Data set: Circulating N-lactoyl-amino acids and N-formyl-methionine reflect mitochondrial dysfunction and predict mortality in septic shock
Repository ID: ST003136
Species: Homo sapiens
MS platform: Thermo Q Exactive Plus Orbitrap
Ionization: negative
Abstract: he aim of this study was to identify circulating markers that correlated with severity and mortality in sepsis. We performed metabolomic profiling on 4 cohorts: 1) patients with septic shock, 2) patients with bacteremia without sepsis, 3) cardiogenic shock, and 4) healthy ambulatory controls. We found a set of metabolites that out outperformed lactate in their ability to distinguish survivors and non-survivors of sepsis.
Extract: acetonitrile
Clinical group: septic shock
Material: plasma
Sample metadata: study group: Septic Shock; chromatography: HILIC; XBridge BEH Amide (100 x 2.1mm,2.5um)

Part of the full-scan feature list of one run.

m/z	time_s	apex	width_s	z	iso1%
178.913	392	2.6e5	5	-	-
134.916	392	2.4e5	7	-	-
198.927	392	2.1e5	5	-	-
217.909	392	1.8e5	6	-	-
632.204	392	1.6e5	4	-	-
330.851	392	1.6e5	5	-	-
120.938	392	1.5e5	7	-	-
256.890	392	1.4e5	6	-	-
316.872	392	1.4e5	4	-	-
218.913	392	1.3e5	6	-	-
157.123	392	1.3e5	25	-	-
86.025	392	1.2e5	26	-	-
95.952	392	1.2e5	6	-	-
508.987	392	1.1e5	6	-	-
255.894	392	9.1e4	5	-	-
238.880	392	8.9e4	5	-	-
451.117	392	8.7e4	5	-	-
698.704	392	8.3e4	5	-	-
161.948	392	8.0e4	6	-	-
179.883	392	7.0e4	7	-	-
259.839	393	3.7e5	5	-	-
472.782	393	3.7e5	7	-	-
236.078	393	2.1e5	7	-	-
314.864	393	1.8e5	5	-	-
450.800	393	1.4e5	5	-	-
578.754	393	1.3e5	5	-	-
180.943	393	8.2e4	7	-	-
143.108	393	7.8e4	24	-	-
283.264	393	7.0e4	24	-	-
227.104	395	5.0e5	7	1	10
592.731	395	1.9e5	7	-	-
312.823	395	1.2e5	26	-	-
433.002	395	7.9e4	8	-	-
238.891	396	4.5e5	8	-	-
196.885	396	3.4e5	7	-	-
358.841	396	2.4e5	4	-	-
230.031	396	1.5e5	6	-	-
478.790	396	1.4e5	4	-	-
306.998	396	1.3e5	5	-	-
254.865	396	1.3e5	7	-	-
216.919	396	1.2e5	8	-	-
115.076	396	1.1e5	27	-	-
259.093	396	9.0e4	5	-	-
252.915	397	1.1e6	5	-	-
88.988	397	9.5e5	12	-	-
136.033	397	8.7e5	8	-	-
85.030	397	8.2e5	6	-	-
373.010	397	3.4e5	6	-	-
143.916	397	9.0e4	9	-	-
405.028	398	1.0e6	7	-	-
411.033	398	8.2e5	4	-	-
209.030	398	3.1e5	15	-	-
391.009	398	3.0e5	15	-	-
149.009	398	2.8e5	10	-	-
347.004	400	5.5e5	17	-	-
123.545	400	4.0e5	5	-	-
636.086	400	2.3e5	6	-	-
203.068	400	1.6e5	7	-	-
116.035	400	1.3e5	9	-	-
88.040	402	1.3e6	6	-	-
187.072	402	1.1e6	7	-	-
143.082	402	1.1e6	5	-	-
159.114	402	1.0e6	6	-	-
293.811	402	9.0e5	7	-	-
288.395	402	8.3e5	7	-	-
114.056	402	7.4e5	5	-	-
203.104	402	6.3e5	7	-	-
292.101	402	5.8e5	7	-	-
157.098	402	5.4e5	7	-	-
86.025	402	4.5e5	7	-	-
132.030	402	4.3e5	12	-	-
215.067	402	3.3e5	8	-	-
73.023	402	2.5e5	6	-	-
935.194	402	2.3e5	13	-	-
201.088	402	2.3e5	6	-	-
87.032	402	1.9e5	5	-	-
101.048	402	1.8e5	7	-	-
100.040	402	1.8e5	6	-	-
189.088	402	1.6e5	6	-	-
951.159	403	1.4e6	5	1	33
494.049	403	1.3e6	3	-	-
721.069	403	6.8e5	5	-	-
426.997	403	6.0e5	5	-	-
164.510	403	5.7e5	6	-	-
643.104	403	5.3e5	13	-	-
165.009	403	5.2e5	5	-	-
351.050	403	3.0e5	7	-	-
82.259	403	2.7e5	5	-	-
77.298	403	2.6e5	5	-	-
369.060	404	3.3e5	7	-	-
105.047	404	9.9e4	23	-	-
101.061	405	1.0e6	31	1	8
205.035	405	9.9e5	8	1	8
96.970	405	6.1e5	6	-	-
143.021	406	9.2e4	18	-	-
283.264	406	7.5e4	211	-	-
129.019	407	8.1e5	9	-	-
191.037	407	1.4e5	11	-	-
312.823	407	1.2e5	198	-	-
191.001	407	1.0e5	3	-	-
